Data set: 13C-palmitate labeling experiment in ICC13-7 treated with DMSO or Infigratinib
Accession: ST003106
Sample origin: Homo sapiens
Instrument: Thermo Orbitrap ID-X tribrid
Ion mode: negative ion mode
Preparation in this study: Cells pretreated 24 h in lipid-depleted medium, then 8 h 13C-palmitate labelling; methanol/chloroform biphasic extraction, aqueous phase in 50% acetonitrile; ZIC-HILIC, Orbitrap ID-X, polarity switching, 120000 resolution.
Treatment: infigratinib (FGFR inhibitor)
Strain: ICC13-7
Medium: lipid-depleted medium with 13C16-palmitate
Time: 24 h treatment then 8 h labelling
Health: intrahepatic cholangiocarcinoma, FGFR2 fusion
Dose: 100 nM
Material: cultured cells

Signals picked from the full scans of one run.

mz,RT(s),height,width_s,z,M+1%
157.077,449,6.8e5,12,-,-
124.991,449,6.2e5,9,-,-
215.090,451,6.8e5,14,-,-
103.015,451,6.1e5,7,-,-
143.057,451,4.5e5,13,-,-
307.112,451,3.0e5,19,1,18
351.102,451,1.7e5,16,1,19
160.062,451,1.7e5,7,-,-
87.009,451,1.2e5,14,-,-
116.929,452,3.9e5,9,-,-
128.035,452,2.0e5,9,-,-
114.936,452,9.4e4,10,-,-
157.077,453,4.6e5,7,1,4
135.031,453,2.4e5,7,1,5
287.122,453,2.2e5,21,1,10
116.929,454,8.5e5,9,-,-
124.991,454,5.5e5,7,-,-
186.046,454,5.4e5,14,-,-
135.031,455,2.3e5,16,1,5
193.054,455,1.7e5,28,-,-
221.012,455,1.1e5,9,-,-
157.077,456,1.6e5,9,1,12
176.043,456,1.6e5,17,-,-
176.047,456,8.9e4,8,-,-
176.047,458,1.9e5,9,-,-
152.002,458,1.2e5,10,1,5
175.043,459,1.4e6,5,1,1
187.042,459,1.2e6,7,1,9
128.035,459,1.4e5,6,-,-
143.057,460,3.4e5,10,1,5
160.062,460,1.8e5,5,1,8
103.040,461,9.4e4,12,-,-
124.991,462,5.5e5,9,-,-
186.046,462,4.9e5,9,1,8
152.002,462,8.7e4,17,-,-
133.051,462,8.3e4,19,-,-
160.062,463,2.0e5,12,1,7
128.035,463,1.9e5,10,-,-
135.031,463,1.5e5,19,-,-
157.077,463,1.3e5,12,-,-
116.929,465,6.6e5,12,-,-
527.219,465,4.6e5,85,-,-
164.072,465,3.2e5,6,-,-
124.991,466,5.6e5,12,-,-
186.046,466,2.9e5,5,1,11
193.072,466,1.0e5,9,1,7
76.970,467,1.4e6,24,-,-
455.187,467,9.6e5,31,1,13
116.929,467,5.7e5,7,-,-
175.043,468,1.2e6,5,1,18
187.042,468,9.4e5,10,1,15
116.929,468,2.6e5,5,-,-
103.040,468,9.7e4,7,1,8
164.072,470,1.5e6,5,-,-
134.895,470,2.7e5,7,-,-
174.099,470,2.3e5,5,-,-
128.035,470,2.0e5,13,-,-
134.895,470,1.2e5,5,-,-
160.062,470,8.7e4,7,-,-
186.046,472,1.0e6,5,-,-
103.040,472,9.8e4,15,-,-
136.892,475,1.7e5,3,-,-
177.040,475,1.4e5,34,-,-
539.219,475,1.2e5,41,-,-
473.197,475,9.5e4,29,-,-
174.099,475,8.2e5,6,-,-
116.929,475,6.5e5,18,-,-
124.991,475,6.0e5,7,-,-
176.043,475,1.8e5,10,-,-
147.045,475,9.1e4,5,-,-
90.028,477,7.8e5,17,-,-
134.895,477,7.4e5,7,-,-
608.266,477,1.0e5,19,1,35
175.043,478,8.2e5,5,-,-
134.895,478,2.8e5,9,-,-
187.042,478,2.1e5,12,-,-
136.892,478,8.8e4,11,-,-
134.895,480,1.0e6,10,-,-
136.892,480,2.9e5,10,-,-
147.045,480,1.1e5,12,1,10
385.153,480,9.6e4,43,1,17
164.072,480,1.6e6,10,1,9
174.099,480,1.0e6,7,1,0
134.895,484,1.5e6,12,-,-
124.991,484,7.2e5,7,-,-
116.929,484,7.0e5,12,1,1
186.046,484,2.7e5,16,1,5
164.072,485,1.5e6,14,1,2
134.895,485,6.7e5,6,-,-
174.099,485,4.1e5,9,1,0
187.042,485,3.7e5,15,-,-
193.072,485,8.4e4,18,-,-
173.096,485,8.3e4,21,-,-
76.970,489,1.4e6,28,-,-
187.042,489,1.3e6,9,-,-
124.991,489,8.6e5,19,-,-
80.917,489,6.4e5,55,-,-
78.919,489,5.9e5,19,-,-
367.143,489,2.4e5,46,-,-
403.164,489,2.3e5,38,-,-
